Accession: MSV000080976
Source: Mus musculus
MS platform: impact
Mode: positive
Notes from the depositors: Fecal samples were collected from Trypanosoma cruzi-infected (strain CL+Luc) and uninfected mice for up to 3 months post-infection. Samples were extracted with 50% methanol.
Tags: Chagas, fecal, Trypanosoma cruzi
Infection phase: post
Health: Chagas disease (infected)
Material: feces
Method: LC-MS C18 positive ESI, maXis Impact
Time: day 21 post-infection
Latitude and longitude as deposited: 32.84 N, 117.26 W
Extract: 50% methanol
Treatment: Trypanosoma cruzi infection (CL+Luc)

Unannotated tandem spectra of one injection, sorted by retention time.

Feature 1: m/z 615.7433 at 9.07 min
99.0872, int 5;
117.0952, int 17;
133.0897, int 6;
157.1078, int 5;
175.1372, int 7;
177.1166, int 4;
233.1777, int 4;
313.2024, int 5;
331.2053, int 5;
349.1835, int 7;
360.2041, int 4;
371.2442, int 5;
389.2493, int 8;
418.2569, int 4;
447.2977, int 14;
476.2943, int 6;
505.3351, int 11;
523.3125, int 5;
563.3796, int 10;
612.4026, int 4;
613.7053, int 10;
615.7419, int 100

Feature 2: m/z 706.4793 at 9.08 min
87.0486, int 27;
99.0869, int 56;
115.0802, int 43;
117.0965, int 100;
133.0911, int 71;
157.1273, int 31;
175.1365, int 79;
177.1189, int 37;
233.1772, int 30;
389.2479, int 25;
419.2609, int 24;
447.2837, int 31;
505.3311, int 29;
623.3923, int 30;
648.7719, int 60;
649.1040, int 63;
649.4301, int 29;
681.4380, int 24;
699.1144, int 36;
699.4293, int 25;
703.1254, int 40;
706.4719, int 39

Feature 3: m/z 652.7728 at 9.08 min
99.0862, int 52;
115.0820, int 46;
117.0968, int 59;
133.0921, int 40;
157.1250, int 54;
175.1365, int 56;
233.1805, int 43;
313.1989, int 37;
371.2472, int 31;
377.2144, int 29;
389.2470, int 42;
447.2928, int 52;
505.3315, int 75;
534.3165, int 35;
563.3769, int 32;
630.0784, int 41;
639.3885, int 37;
649.4191, int 55;
649.7574, int 100;
650.0952, int 80;
650.4109, int 35;
650.7455, int 52

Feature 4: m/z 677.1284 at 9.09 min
87.0484, int 48;
89.0651, int 36;
99.0865, int 73;
115.0802, int 47;
117.0961, int 100;
133.0915, int 51;
157.1272, int 41;
175.1364, int 65;
177.1167, int 43;
233.1809, int 26;
389.2517, int 32;
396.1338, int 27;
435.2565, int 29;
447.2933, int 45;
449.2751, int 29;
505.3315, int 40;
619.4200, int 26;
619.7571, int 28;
673.7591, int 27;
674.1059, int 32;
674.4407, int 35;
674.7758, int 27

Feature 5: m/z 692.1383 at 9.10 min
87.0510, int 26;
99.0856, int 33;
115.0811, int 55;
117.0961, int 100;
133.0923, int 62;
144.0829, int 23;
166.0952, int 39;
175.1376, int 57;
177.1174, int 24;
233.1767, int 28;
389.2527, int 39;
447.2973, int 59;
503.3261, int 24;
505.3368, int 24;
563.3761, int 41;
593.3885, int 25;
634.0940, int 29;
634.4264, int 24;
679.4639, int 25;
684.4146, int 29;
688.7831, int 30;
689.1100, int 29

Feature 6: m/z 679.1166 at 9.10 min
87.0484, int 6;
99.0864, int 9;
115.0789, int 6;
117.0969, int 9;
133.0903, int 8;
157.1271, int 5;
175.1366, int 8;
389.2528, int 8;
447.2987, int 6;
491.2848, int 5;
505.3387, int 5;
563.3791, int 8;
619.4189, int 6;
621.4207, int 6;
623.4011, int 5;
624.4275, int 6;
667.4236, int 5;
676.0921, int 10;
676.4257, int 12;
677.0864, int 8;
677.4222, int 15;
679.1147, int 100

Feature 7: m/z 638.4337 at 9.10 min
87.0492, int 100;
115.0820, int 25;
117.0959, int 71;
133.0906, int 32;
157.1271, int 27;
175.1365, int 44;
203.1358, int 18;
233.1796, int 21;
255.1621, int 17;
331.2146, int 16;
363.1629, int 19;
371.2434, int 23;
389.2594, int 28;
438.2882, int 18;
447.2939, int 32;
505.3012, int 23;
505.3313, int 24;
617.4020, int 19;
635.0770, int 33;
635.1489, int 29;
635.4058, int 41;
636.1439, int 35

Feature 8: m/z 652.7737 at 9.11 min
99.0867, int 16;
103.0446, int 18;
115.0791, int 13;
117.0950, int 27;
133.0893, int 11;
157.1273, int 15;
175.1373, int 28;
371.2388, int 14;
389.2529, int 14;
407.1923, int 11;
447.2583, int 18;
447.2892, int 24;
476.2807, int 13;
505.3382, int 18;
563.3534, int 12;
563.3773, int 15;
621.4153, int 17;
649.4313, int 68;
649.7628, int 100;
650.0956, int 46;
650.4322, int 29;
650.7440, int 20

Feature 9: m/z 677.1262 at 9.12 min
99.0882, int 39;
115.0813, int 35;
117.0954, int 100;
133.0908, int 55;
144.0817, int 29;
157.1260, int 30;
166.0957, int 27;
175.1374, int 72;
177.1169, int 46;
233.1772, int 28;
389.2541, int 54;
447.2927, int 52;
463.2957, int 24;
491.3164, int 24;
505.3405, int 27;
563.3693, int 44;
579.3834, int 27;
597.3480, int 25;
609.3798, int 24;
621.4244, int 32;
674.1048, int 36;
674.4402, int 41

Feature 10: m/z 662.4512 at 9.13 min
87.0503, int 32;
89.0656, int 19;
99.0857, int 34;
115.0799, int 20;
117.0962, int 100;
133.0904, int 54;
157.1274, int 33;
175.1386, int 56;
177.1158, int 32;
233.1794, int 27;
389.2462, int 32;
447.2938, int 30;
463.2904, int 29;
505.3311, int 27;
535.3449, int 23;
563.3438, int 22;
593.3857, int 19;
621.4193, int 22;
659.4398, int 55;
659.7039, int 32;
659.7587, int 32;
659.9507, int 44

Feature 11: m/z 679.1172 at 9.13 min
89.0647, int 7;
99.0869, int 6;
115.0796, int 7;
117.0963, int 18;
133.0909, int 11;
157.1257, int 6;
175.1355, int 12;
177.1164, int 7;
233.1775, int 8;
313.2000, int 6;
389.2476, int 6;
405.2454, int 5;
447.2937, int 10;
477.3085, int 5;
505.3334, int 8;
563.3660, int 7;
621.4244, int 6;
676.0941, int 7;
676.4333, int 7;
677.0813, int 10;
677.4131, int 16;
679.1133, int 100

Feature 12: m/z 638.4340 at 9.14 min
87.0501, int 100;
99.0854, int 31;
115.0806, int 35;
117.0972, int 71;
157.1074, int 26;
157.1273, int 37;
175.1383, int 56;
233.1786, int 58;
371.2443, int 25;
389.2547, int 66;
447.2965, int 70;
505.3421, int 28;
563.3783, int 40;
595.3353, int 34;
621.4194, int 27;
634.7554, int 45;
635.0923, int 82;
635.4151, int 90;
635.7399, int 34;
636.0638, int 25;
636.1041, int 25;
636.3970, int 33

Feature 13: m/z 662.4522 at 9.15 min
87.0498, int 43;
89.0664, int 43;
99.0860, int 28;
115.0797, int 32;
117.0965, int 100;
133.0903, int 72;
157.1273, int 37;
175.1376, int 65;
375.2393, int 26;
389.2509, int 34;
407.2291, int 24;
433.2770, int 28;
447.2942, int 52;
491.3208, int 25;
505.3371, int 49;
563.3797, int 25;
621.4233, int 25;
637.4161, int 25;
659.0881, int 26;
659.4335, int 38;
659.7637, int 26;
660.4335, int 26

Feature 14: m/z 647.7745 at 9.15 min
87.0497, int 49;
89.0651, int 40;
115.0813, int 39;
117.0958, int 100;
133.0906, int 77;
157.1263, int 41;
175.1378, int 70;
177.1192, int 40;
233.1770, int 29;
333.1872, int 32;
389.2533, int 48;
403.2529, int 35;
435.2620, int 37;
447.2935, int 50;
505.3324, int 45;
563.3799, int 41;
621.4180, int 42;
623.4002, int 30;
644.4117, int 54;
644.7587, int 51;
645.0876, int 77;
645.4204, int 41

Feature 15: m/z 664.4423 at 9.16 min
87.0486, int 5;
99.0865, int 6;
115.0794, int 8;
117.0965, int 15;
133.0900, int 7;
175.1376, int 11;
177.1172, int 6;
313.2000, int 6;
331.2136, int 6;
389.2550, int 13;
433.2761, int 5;
437.2333, int 6;
447.2962, int 6;
491.3134, int 7;
505.3390, int 8;
549.3586, int 5;
609.7464, int 6;
621.4175, int 6;
661.7485, int 6;
662.4042, int 6;
662.7337, int 7;
664.4406, int 100

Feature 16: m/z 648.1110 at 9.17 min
87.0498, int 35;
89.0650, int 30;
99.0867, int 51;
115.0813, int 35;
117.0956, int 100;
133.0912, int 98;
157.1252, int 42;
175.1367, int 66;
177.1183, int 47;
233.1803, int 38;
389.2520, int 47;
405.2483, int 31;
433.2798, int 23;
447.2923, int 57;
505.3072, int 33;
505.3354, int 43;
563.3772, int 47;
565.3601, int 23;
621.4162, int 30;
644.7455, int 26;
645.0849, int 26;
645.4166, int 24

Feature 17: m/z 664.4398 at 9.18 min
99.0852, int 9;
117.0963, int 13;
133.0901, int 7;
157.1259, int 9;
175.1371, int 11;
177.1179, int 7;
313.2013, int 7;
331.2104, int 6;
371.2464, int 6;
389.2516, int 12;
433.2654, int 8;
447.2954, int 12;
491.3170, int 6;
505.3351, int 14;
563.3798, int 11;
609.7471, int 6;
610.0869, int 6;
611.3635, int 6;
621.4198, int 10;
662.4158, int 8;
662.7419, int 7;
664.4399, int 100

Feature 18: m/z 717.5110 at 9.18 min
87.0490, int 25;
99.0859, int 38;
108.0914, int 18;
115.0809, int 25;
117.0960, int 100;
133.0900, int 21;
157.1275, int 42;
175.1382, int 78;
186.1306, int 17;
233.1782, int 49;
313.2015, int 19;
331.2132, int 17;
389.2531, int 57;
447.2937, int 62;
505.3376, int 53;
563.3787, int 46;
564.3796, int 17;
621.4191, int 27;
679.4577, int 26;
713.8008, int 16;
714.1142, int 21;
714.4618, int 29

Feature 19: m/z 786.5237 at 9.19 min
99.0856, int 2;
115.0798, int 2;
117.0963, int 9;
157.1083, int 2;
157.1288, int 3;
175.1379, int 6;
186.1285, int 4;
233.1794, int 3;
313.2026, int 3;
331.2146, int 3;
389.2179, int 3;
389.2548, int 5;
447.2603, int 4;
447.2952, int 5;
505.3108, int 3;
505.3362, int 4;
563.3528, int 4;
621.3882, int 3;
621.4104, int 3;
679.4214, int 3;
737.4676, int 2;
786.5234, int 100

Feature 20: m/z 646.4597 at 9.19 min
89.0649, int 24;
99.0863, int 28;
115.0798, int 26;
117.0970, int 100;
133.0913, int 61;
157.1290, int 28;
175.1372, int 50;
177.1169, int 35;
233.1776, int 37;
389.2507, int 73;
447.2891, int 76;
505.3363, int 36;
506.3340, int 30;
563.3747, int 50;
621.4133, int 58;
643.0607, int 59;
643.1741, int 41;
643.3925, int 66;
643.7239, int 52;
644.0831, int 56;
644.4152, int 59;
644.7560, int 38

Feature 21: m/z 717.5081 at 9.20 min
87.0501, int 24;
99.0864, int 32;
108.0923, int 27;
115.0803, int 45;
117.0959, int 100;
133.0903, int 21;
157.1094, int 19;
157.1272, int 33;
175.1366, int 62;
233.1794, int 38;
313.2034, int 18;
389.2547, int 59;
447.2948, int 53;
505.3367, int 57;
563.3789, int 36;
621.4188, int 35;
622.4273, int 20;
658.1125, int 20;
679.4566, int 33;
713.7948, int 43;
714.1403, int 43;
714.4684, int 22

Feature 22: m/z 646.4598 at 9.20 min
117.0958, int 91;
133.0915, int 72;
157.1263, int 32;
175.1366, int 80;
313.2016, int 55;
331.2110, int 28;
389.2551, int 67;
393.2104, int 41;
447.2944, int 75;
505.3326, int 63;
527.3378, int 36;
563.3737, int 68;
567.3391, int 31;
621.4157, int 33;
622.4253, int 28;
643.0538, int 72;
643.1650, int 28;
643.3887, int 100;
643.7136, int 41;
644.0811, int 98;
644.4130, int 85;
644.7496, int 57

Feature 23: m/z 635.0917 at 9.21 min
87.0495, int 5;
115.0801, int 4;
117.0965, int 16;
133.0911, int 5;
157.1276, int 6;
175.1364, int 8;
177.1175, int 4;
233.1791, int 4;
349.1826, int 5;
371.2407, int 4;
389.2499, int 10;
447.2952, int 12;
465.2666, int 4;
505.3335, int 10;
563.3801, int 8;
581.3448, int 5;
621.4153, int 5;
631.9045, int 6;
632.1544, int 8;
632.4075, int 13;
633.1516, int 5;
635.0896, int 100

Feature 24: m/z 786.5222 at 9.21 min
99.0859, int 5;
115.0810, int 4;
117.0604, int 3;
117.0966, int 12;
157.1103, int 4;
157.1275, int 8;
175.1009, int 3;
175.1379, int 9;
186.1279, int 4;
233.1801, int 6;
291.2203, int 3;
331.2101, int 3;
389.2188, int 3;
389.2535, int 6;
447.2947, int 8;
505.3347, int 5;
563.3765, int 4;
621.3887, int 4;
679.4335, int 3;
679.4596, int 3;
737.4664, int 4;
786.5241, int 100

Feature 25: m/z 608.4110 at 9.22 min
87.0490, int 12;
99.0881, int 9;
115.0797, int 10;
117.0982, int 30;
133.0906, int 16;
175.1394, int 11;
233.1826, int 10;
313.2064, int 17;
371.2449, int 12;
389.2535, int 20;
410.2449, int 10;
447.2927, int 20;
449.2492, int 12;
468.2808, int 11;
497.3131, int 11;
505.3403, int 16;
563.3752, int 11;
605.0557, int 13;
605.4058, int 100;
605.7366, int 92;
606.0720, int 65;
606.4039, int 25

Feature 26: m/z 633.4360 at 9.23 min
87.0511, int 53;
115.0813, int 35;
117.0952, int 86;
133.0898, int 37;
175.1391, int 61;
177.1182, int 33;
233.1777, int 42;
313.2014, int 33;
331.2137, int 32;
349.1878, int 37;
371.2431, int 31;
389.2516, int 70;
409.2704, int 33;
447.2943, int 100;
448.3009, int 31;
449.2719, int 31;
505.3327, int 78;
563.3788, int 62;
581.3556, int 47;
621.4179, int 56;
630.0728, int 41;
631.9043, int 49

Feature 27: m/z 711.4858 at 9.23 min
87.0508, int 41;
89.0655, int 21;
99.0858, int 43;
115.0799, int 43;
117.0962, int 100;
133.0907, int 80;
144.0827, int 25;
151.0921, int 22;
157.1263, int 43;
166.0985, int 21;
175.1364, int 88;
177.1176, int 40;
233.1798, int 41;
389.2479, int 23;
391.2335, int 23;
505.3319, int 26;
653.4449, int 39;
681.4488, int 24;
708.1304, int 39;
708.4653, int 36;
708.7979, int 31;
709.4691, int 27

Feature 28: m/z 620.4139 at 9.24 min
99.0859, int 4;
117.0959, int 13;
133.0912, int 4;
157.1232, int 4;
175.1365, int 9;
177.1163, int 4;
305.1616, int 4;
313.2026, int 5;
331.2150, int 4;
363.2028, int 4;
389.2534, int 7;
421.2465, int 5;
429.2859, int 4;
447.2954, int 10;
454.2873, int 4;
477.3109, int 3;
483.3047, int 4;
505.3405, int 7;
506.3407, int 4;
563.3794, int 6;
595.3646, int 4;
620.4131, int 100

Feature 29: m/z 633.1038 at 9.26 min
87.0494, int 21;
99.0862, int 25;
115.0811, int 19;
117.0965, int 45;
133.0905, int 26;
157.1256, int 17;
175.1386, int 42;
177.1174, int 19;
233.1772, int 23;
313.2011, int 26;
349.1877, int 28;
389.2534, int 64;
447.2917, int 58;
505.3370, int 44;
563.3740, int 60;
581.3525, int 19;
621.4188, int 31;
629.4058, int 25;
629.7473, int 100;
630.0815, int 93;
630.4104, int 35;
630.7492, int 18

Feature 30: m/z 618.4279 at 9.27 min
115.0805, int 28;
117.0961, int 91;
133.0904, int 40;
157.1277, int 34;
175.1392, int 93;
233.1788, int 44;
313.2054, int 42;
331.2167, int 34;
363.2019, int 37;
380.2482, int 36;
389.2531, int 100;
425.2697, int 38;
447.2954, int 100;
479.2880, int 39;
483.3062, int 39;
491.3227, int 30;
505.3320, int 95;
537.3278, int 32;
563.3776, int 64;
595.3655, int 33;
615.0623, int 27;
615.4026, int 44
